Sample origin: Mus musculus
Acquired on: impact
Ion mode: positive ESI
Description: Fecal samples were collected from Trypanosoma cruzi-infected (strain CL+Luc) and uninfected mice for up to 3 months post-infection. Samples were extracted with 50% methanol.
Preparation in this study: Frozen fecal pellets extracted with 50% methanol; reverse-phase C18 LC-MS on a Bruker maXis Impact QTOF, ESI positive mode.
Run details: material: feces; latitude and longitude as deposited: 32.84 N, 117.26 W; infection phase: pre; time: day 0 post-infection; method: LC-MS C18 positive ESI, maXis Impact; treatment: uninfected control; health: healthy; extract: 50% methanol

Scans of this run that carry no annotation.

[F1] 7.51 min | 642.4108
87.050	1
103.044	2
115.080	1
117.094	6
131.074	4
165.094	3
175.134	2
233.176	2
235.117	1
333.153	1
391.201	1
429.285	1
449.237	1
469.368	6
470.367	1
606.401	4
606.897	3
613.407	2
613.910	2
614.412	1
623.361	1
642.408	100

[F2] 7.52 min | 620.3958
99.083	1
103.043	2
115.079	1
117.095	4
131.073	2
165.091	1
175.136	3
176.138	1
233.175	2
313.210	1
347.158	1
463.257	1
540.001	1
579.340	1
584.384	7
584.882	4
585.386	3
591.395	2
591.899	1
617.403	2
618.387	1
620.395	100

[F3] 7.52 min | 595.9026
87.049	39
103.043	28
115.081	20
117.095	100
131.074	82
137.106	17
175.136	51
233.177	31
255.156	18
303.143	18
313.199	26
361.181	19
389.252	19
457.331	37
462.274	19
562.371	100
562.868	52
563.381	25
569.382	54
592.387	17
593.350	19
594.352	28

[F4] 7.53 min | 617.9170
99.083	23
103.043	22
115.076	15
117.095	100
131.073	58
175.138	48
233.176	24
234.179	15
291.218	15
313.200	15
331.216	15
371.241	16
405.205	19
579.350	16
584.380	50
584.886	37
591.391	34
591.894	38
614.403	26
614.913	30
615.389	20
616.345	23

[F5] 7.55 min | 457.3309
107.089	7
109.105	8
119.089	6
121.106	16
137.062	12
147.120	12
161.137	10
165.094	75
166.096	7
179.111	6
189.128	6
191.115	10
205.125	7
321.284	9
322.285	5
455.297	6
455.338	21
457.329	100

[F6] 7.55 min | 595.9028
87.048	27
99.084	23
103.042	37
117.094	92
131.072	35
147.067	21
157.124	21
175.136	100
193.063	27
313.200	34
361.183	31
389.249	19
419.225	39
457.327	24
477.268	35
535.314	19
562.369	36
562.875	25
569.379	56
569.882	54
592.395	18
593.356	31

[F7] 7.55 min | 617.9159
103.043	81
108.089	31
115.078	35
117.094	100
131.073	33
157.126	49
175.137	92
233.177	48
331.212	26
333.240	30
347.171	37
389.252	41
405.206	41
463.252	52
521.292	40
579.326	24
584.382	49
591.390	54
591.893	61
614.409	48
614.908	37
616.335	65

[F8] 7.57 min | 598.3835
87.049	1
103.043	2
117.096	3
147.069	1
175.137	2
255.159	1
303.144	1
313.198	1
361.182	2
371.242	1
389.257	1
419.224	2
477.269	2
535.310	2
562.372	1
562.877	1
569.377	2
569.891	1
593.346	1
595.454	2
596.460	1
598.382	100

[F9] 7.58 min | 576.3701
87.049	1
103.043	2
117.095	3
157.106	1
157.126	1
161.088	1
175.136	2
233.175	1
276.069	2
313.198	1
317.153	1
357.253	1
375.200	2
433.242	2
491.284	2
540.360	1
545.362	1
547.370	2
547.866	2
548.361	1
549.324	2
576.368	100

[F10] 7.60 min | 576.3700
87.050	1
99.086	1
103.043	2
117.095	3
157.123	1
161.084	1
175.135	2
233.179	1
235.206	1
255.157	1
276.065	2
313.198	1
317.156	1
375.198	2
433.244	2
491.284	1
540.360	1
540.861	1
547.370	3
547.869	2
549.323	2
576.369	100

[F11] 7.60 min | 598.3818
103.043	2
117.096	2
131.073	1
157.109	1
175.136	2
233.180	1
303.151	1
309.241	1
313.203	1
361.185	3
419.228	1
477.270	2
535.308	2
562.370	1
563.379	1
569.376	3
569.885	1
593.350	3
595.458	3
596.335	1
596.461	1
598.382	100

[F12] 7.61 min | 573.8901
87.048	34
99.084	25
103.043	56
117.095	100
131.074	25
175.137	46
217.197	21
233.177	46
253.218	22
255.158	25
276.067	33
313.200	20
375.200	57
389.255	26
433.242	40
491.285	47
540.360	23
547.368	60
547.868	40
549.323	30
570.391	39
570.876	34

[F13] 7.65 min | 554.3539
59.054	1
117.062	1
117.094	3
131.073	1
133.091	1
175.134	2
233.174	1
255.160	1
313.202	1
331.172	1
331.211	1
332.181	1
389.219	2
429.283	1
447.259	2
447.294	1
505.300	2
525.350	4
525.854	4
526.350	1
552.378	1
554.355	100

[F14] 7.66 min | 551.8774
117.059	37
117.095	47
131.075	32
157.107	16
157.125	24
175.099	21
175.138	31
233.177	16
255.161	24
313.199	18
331.171	28
389.215	55
430.286	16
447.260	59
505.299	55
516.348	15
525.352	100
525.853	48
526.349	23
549.382	23
550.324	17
550.368	23

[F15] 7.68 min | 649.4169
87.049	1
108.091	1
117.095	4
131.074	3
157.105	1
175.136	4
233.176	3
313.197	1
335.257	10
336.258	2
347.172	1
389.249	1
405.213	2
463.252	1
521.293	1
579.336	1
613.401	4
613.911	2
620.406	2
621.418	1
637.375	2
649.415	100

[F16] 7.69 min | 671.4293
87.048	1
99.084	2
117.095	4
131.074	1
157.106	1
175.135	5
233.177	2
255.158	1
313.202	1
331.208	1
333.158	1
389.252	2
391.192	2
447.291	1
449.237	2
507.282	1
565.321	1
623.366	1
642.426	2
642.927	1
643.428	1
671.428	100

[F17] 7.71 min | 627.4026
99.084	1
103.043	2
108.089	1
115.080	1
117.095	4
147.068	1
157.107	1
175.136	3
186.129	1
233.178	1
303.144	1
313.200	1
361.182	1
389.254	1
419.225	2
447.293	1
477.266	1
535.311	1
593.353	2
598.400	2
598.898	1
627.403	100

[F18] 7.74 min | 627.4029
103.043	2
115.078	1
117.096	4
131.074	2
147.068	1
157.126	1
175.135	3
186.127	1
233.175	1
313.201	1
331.213	1
361.183	2
389.255	1
419.225	2
477.266	2
535.307	2
591.390	1
593.349	2
594.354	1
598.393	2
598.901	2
627.402	100

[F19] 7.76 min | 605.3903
81.035	1
103.044	2
117.094	4
131.075	1
157.108	1
157.125	2
165.095	3
175.137	3
233.173	1
299.147	1
371.241	1
375.198	2
389.253	2
433.242	1
447.291	1
491.286	2
549.318	1
576.391	2
576.894	1
602.360	1
603.415	3
605.390	100

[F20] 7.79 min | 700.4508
99.086	1
103.044	1
115.078	1
117.095	5
131.074	3
157.107	1
175.137	4
186.128	1
233.175	2
313.199	2
331.213	1
333.154	1
389.253	1
391.195	1
449.240	1
565.325	1
623.364	2
664.440	1
664.949	1
671.450	1
681.403	1
700.451	100

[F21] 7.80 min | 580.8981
115.079	31
117.058	51
117.095	87
131.073	32
175.132	33
233.178	31
255.160	26
313.200	31
331.175	26
331.209	35
371.210	23
389.215	75
389.249	36
390.222	36
447.261	78
487.333	27
505.296	49
505.330	33
506.306	23
554.374	100
554.876	80
563.336	33

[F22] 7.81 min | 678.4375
81.036	1
99.084	1
103.043	1
117.094	6
131.074	1
157.106	1
175.136	4
186.126	1
215.148	1
233.177	2
313.199	2
347.168	1
389.253	1
405.211	2
447.290	1
463.250	2
521.294	2
579.336	1
637.378	1
649.438	2
649.934	1
678.436	100

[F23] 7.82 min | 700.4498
103.041	1
117.095	6
131.075	2
157.105	2
158.079	1
175.136	4
186.127	2
233.176	2
313.197	1
331.212	1
333.154	1
389.254	2
391.196	2
447.294	1
449.235	2
507.280	1
565.319	1
623.361	2
671.451	1
671.947	1
681.402	3
700.449	100

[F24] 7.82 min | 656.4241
87.048	1
99.084	1
103.043	2
115.080	1
117.094	4
157.105	1
157.125	1
175.135	3
186.127	1
233.176	1
313.201	1
361.184	2
389.252	2
419.225	2
447.293	1
477.269	2
535.311	1
593.349	1
627.421	2
627.925	1
651.395	2
656.422	100

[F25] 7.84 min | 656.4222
103.042	2
117.095	4
131.074	1
157.125	1
175.135	3
186.126	1
233.177	1
255.159	1
313.197	1
331.210	1
361.184	2
389.251	1
419.225	2
447.292	1
477.266	2
505.334	1
535.307	2
593.349	2
627.422	2
627.924	1
651.389	2
656.422	100

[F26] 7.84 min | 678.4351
103.043	2
117.094	6
131.073	2
133.089	1
157.106	3
175.136	4
186.128	1
215.146	1
233.177	2
255.157	1
313.201	2
331.208	1
347.169	1
389.254	2
405.211	2
447.295	2
463.249	1
521.294	2
579.339	2
637.378	2
649.433	2
678.437	100

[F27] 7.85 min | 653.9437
87.050	20
99.084	21
103.043	43
117.095	100
157.106	20
175.136	86
186.127	31
233.176	39
313.200	31
331.210	21
361.183	45
389.252	32
419.224	35
447.293	26
477.268	40
535.309	37
593.352	36
627.418	33
627.924	24
650.433	52
651.394	54
652.395	29

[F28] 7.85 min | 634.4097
87.049	1
103.043	1
117.094	3
157.109	1
157.124	1
161.087	1
175.135	3
186.128	1
233.177	2
313.199	2
331.210	1
375.197	2
389.250	1
433.239	2
447.293	1
491.281	2
549.325	2
605.407	3
605.909	2
607.364	2
631.400	1
634.409	100

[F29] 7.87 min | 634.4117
87.048	1
103.043	3
117.095	5
131.075	1
157.108	1
175.136	3
186.127	1
233.179	2
313.202	2
317.158	2
331.213	1
375.201	2
389.253	2
433.241	2
447.300	1
491.284	2
549.328	2
605.406	3
605.909	2
607.369	2
631.402	1
634.411	100

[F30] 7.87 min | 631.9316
103.043	49
108.090	28
115.079	38
117.095	100
157.107	30
157.125	31
175.136	98
233.177	40
317.154	26
331.214	38
371.240	31
375.198	50
389.252	29
433.242	56
447.295	27
491.282	44
549.329	34
605.411	46
605.908	37
607.371	39
628.421	81
628.923	39

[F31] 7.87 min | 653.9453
87.048	15
99.085	14
103.044	24
115.079	13
117.095	40
131.074	23
157.106	14
157.127	24
175.136	47
233.177	20
361.185	13
389.253	22
419.228	19
477.269	19
535.308	17
593.352	23
627.425	26
650.438	100
650.939	38
651.392	25
651.443	21
652.398	20

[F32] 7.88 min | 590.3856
115.079	3
117.058	3
117.096	7
131.073	14
133.088	3
157.125	5
175.140	4
189.115	3
233.181	4
313.203	3
389.248	5
447.290	6
519.318	4
532.680	3
533.032	3
554.372	33
554.874	23
555.374	10
587.038	2
587.382	6
588.402	4
590.384	100

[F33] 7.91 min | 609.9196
99.086	24
108.091	22
117.059	35
117.095	100
157.126	22
175.136	75
233.177	22
313.202	30
331.176	29
331.212	19
371.245	20
389.218	44
389.248	32
447.258	44
447.294	33
505.303	38
563.334	40
583.393	76
583.899	57
606.907	31
607.053	23
607.399	25

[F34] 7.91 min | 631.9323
81.037	20
89.064	18
103.045	43
115.080	32
117.094	65
131.072	25
157.129	36
175.135	70
313.196	26
331.211	22
355.071	19
375.201	26
389.249	25
433.246	20
447.291	18
491.271	27
571.384	18
598.398	30
605.911	18
628.424	100
628.923	37
629.431	39

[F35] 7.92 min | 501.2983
481.328	2
499.340	100
501.298	77

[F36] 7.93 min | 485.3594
165.093	1
166.098	1
186.067	1
187.077	1
190.089	2
197.086	2
321.278	43
322.281	10
482.264	4
482.368	7
483.268	3
483.379	24
485.360	100

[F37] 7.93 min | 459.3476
95.090	5
107.090	5
119.089	5
123.120	5
135.119	6
137.100	5
149.100	13
162.025	12
163.115	5
164.086	4
165.094	100
166.098	9
175.116	6
177.094	11
191.109	11
203.110	7
205.123	17
219.141	6
413.344	5
444.352	4
457.289	5
457.349	51

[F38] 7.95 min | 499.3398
99.088	2
177.092	2
197.083	1
482.335	2
483.307	1
497.354	18
499.341	100

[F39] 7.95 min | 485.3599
190.090	2
321.278	17
322.282	3
331.263	5
399.323	3
465.373	2
482.259	3
482.373	10
483.381	100
485.359	37

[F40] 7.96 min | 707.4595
81.037	1
99.084	1
103.043	2
117.095	6
131.073	2
157.107	2
157.123	2
175.135	5
186.125	2
233.178	3
255.162	1
313.198	2
347.167	2
389.251	3
405.212	3
447.292	1
463.255	2
521.293	2
579.337	2
637.379	3
695.417	3
707.458	100

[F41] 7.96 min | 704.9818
87.049	18
99.085	20
103.043	29
115.079	30
117.095	100
157.107	24
157.124	33
175.135	90
233.176	38
313.203	17
347.167	25
389.251	35
405.209	21
447.293	17
463.250	24
521.291	27
579.339	27
637.376	28
678.453	20
695.413	36
701.470	29
701.978	24

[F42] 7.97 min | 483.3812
165.096	2
166.098	1
187.041	2
321.276	6
322.286	1
331.260	1
399.324	1
400.332	1
451.355	1
453.371	5
454.376	2
465.377	1
480.314	3
481.257	10
481.367	23
483.381	100

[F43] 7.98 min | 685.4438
99.085	2
103.043	2
115.079	1
117.094	5
157.106	2
175.135	4
186.127	2
233.177	3
313.199	2
331.211	1
361.184	2
389.252	3
419.225	2
447.292	2
477.269	2
535.309	3
593.350	3
594.357	1
651.393	3
656.445	1
656.950	1
685.444	100

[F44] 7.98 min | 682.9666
87.050	20
99.085	17
103.042	40
117.095	100
147.068	20
157.127	27
175.135	57
186.126	27
233.176	39
361.184	21
389.251	41
419.228	34
447.290	26
477.265	30
535.308	28
593.350	34
651.393	34
656.439	28
656.941	23
679.448	33
679.507	17
679.956	18

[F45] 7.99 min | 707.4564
87.050	2
99.084	2
103.042	4
117.095	7
131.073	2
157.107	2
157.122	2
175.136	7
186.128	2
233.178	4
289.128	2
347.168	2
389.249	2
405.208	2
447.294	3
521.296	2
637.374	3
678.957	2
695.418	3
704.452	2
705.427	2
707.459	100

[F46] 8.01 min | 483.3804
165.092	2
187.036	2
321.277	5
453.368	4
480.286	3
481.267	4
481.365	35
483.380	100

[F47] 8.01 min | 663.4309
99.083	1
103.043	4
117.094	5
157.108	2
157.124	1
161.085	1
175.135	4
186.128	2
233.176	2
313.199	2
375.204	2
389.251	2
433.239	4
447.294	1
491.280	3
505.335	1
549.322	2
607.368	3
634.424	2
634.926	2
661.459	2
663.429	100

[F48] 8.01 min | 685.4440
99.084	1
103.043	3
117.095	9
131.072	3
157.108	2
157.123	2
175.135	4
186.126	2
205.108	2
233.177	3
303.141	1
361.184	3
389.255	3
419.223	2
447.289	2
477.270	3
506.337	1
535.311	1
593.346	2
651.395	2
656.444	2
685.443	100

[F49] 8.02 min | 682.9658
103.043	26
115.079	25
117.094	81
133.090	20
147.067	22
157.125	22
175.136	52
186.129	16
233.177	34
313.199	20
331.210	16
361.185	27
477.267	27
505.337	22
535.315	29
593.354	33
651.394	19
679.455	100
679.952	47
680.102	17
680.473	25
681.413	21

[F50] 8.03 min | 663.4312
99.085	1
103.044	2
117.095	7
157.105	2
157.127	3
175.134	4
233.177	3
313.197	2
331.215	1
375.197	2
389.252	2
433.246	3
447.292	2
491.284	2
549.324	3
607.362	1
634.426	3
634.932	2
660.434	1
660.767	1
661.456	2
663.430	100

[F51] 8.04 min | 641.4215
99.085	2
117.059	3
117.095	7
157.126	2
175.136	2
233.175	3
255.151	1
313.203	1
331.178	1
331.208	1
389.214	2
389.252	3
447.289	2
448.256	1
505.297	2
506.305	2
563.341	3
612.417	2
612.915	2
621.381	2
639.398	1
641.418	100

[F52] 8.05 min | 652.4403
87.050	19
99.085	30
103.043	31
117.095	63
133.087	22
157.126	36
175.134	42
233.179	47
337.270	19
375.204	28
447.288	25
481.274	19
491.277	21
549.322	24
581.247	23
597.381	19
607.364	32
649.431	83
649.907	32
650.070	47
650.414	100
650.744	39

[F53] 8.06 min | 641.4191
99.084	1
115.081	1
117.060	2
117.094	3
157.108	2
175.138	3
233.181	1
255.161	1
313.193	1
331.207	1
389.217	2
389.249	2
447.279	2
505.305	2
506.303	1
563.344	2
582.257	1
612.416	3
612.919	2
613.419	1
621.382	1
641.419	100

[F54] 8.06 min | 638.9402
108.091	37
117.058	45
117.095	100
175.135	92
186.126	32
313.203	33
331.181	41
389.212	43
389.256	60
393.094	31
447.260	58
505.297	45
563.336	42
581.242	92
612.418	80
612.919	72
621.375	37
635.418	47
635.732	67
636.067	40
637.307	48
637.434	30

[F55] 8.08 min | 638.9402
117.058	53
117.095	100
157.122	24
175.100	31
175.136	62
186.129	27
233.178	38
313.200	30
331.214	27
389.219	36
389.256	24
447.263	71
505.301	40
563.346	30
581.255	31
582.248	27
612.415	65
612.915	35
621.385	26
635.424	49
635.732	33
635.924	25

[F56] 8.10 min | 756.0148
87.049	18
99.085	16
103.043	17
108.089	15
115.079	14
117.096	100
133.088	14
157.110	20
175.136	85
186.126	21
233.176	40
291.221	14
389.251	27
391.198	20
447.296	15
449.238	20
507.281	24
565.318	19
623.359	23
681.403	24
739.444	36
752.500	25

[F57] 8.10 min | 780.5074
99.084	3
103.043	5
115.078	4
117.095	11
157.105	4
157.125	3
175.136	9
186.127	3
233.178	6
313.200	4
331.212	2
377.182	3
389.251	4
435.222	3
447.297	3
493.266	3
505.334	2
551.302	3
609.348	3
667.386	3
725.430	4
780.505	100

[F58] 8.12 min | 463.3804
95.090	3
97.106	4
111.121	3
137.100	4
149.100	11
163.115	8
165.094	100
166.098	11
175.114	4
177.094	14
189.131	3
191.109	12
203.110	8
203.147	3
205.125	15
219.140	7
231.141	8
233.155	3
289.220	3
345.283	3
427.358	23
428.361	9

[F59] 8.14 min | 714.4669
99.085	2
103.043	2
115.080	2
117.095	5
157.108	2
157.125	2
175.136	5
186.127	2
233.177	3
313.202	2
331.208	2
361.184	2
389.254	3
419.227	3
447.295	3
505.334	2
535.309	2
593.355	3
651.397	2
709.434	3
710.442	2
714.466	100

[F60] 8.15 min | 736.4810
81.037	2
99.084	2
103.044	3
117.094	9
157.108	4
157.124	3
175.136	7
186.126	3
233.174	2
244.172	2
313.200	2
389.250	3
405.211	2
447.294	4
463.251	3
505.330	2
521.295	3
579.336	3
637.374	2
695.415	3
696.417	2
736.479	100
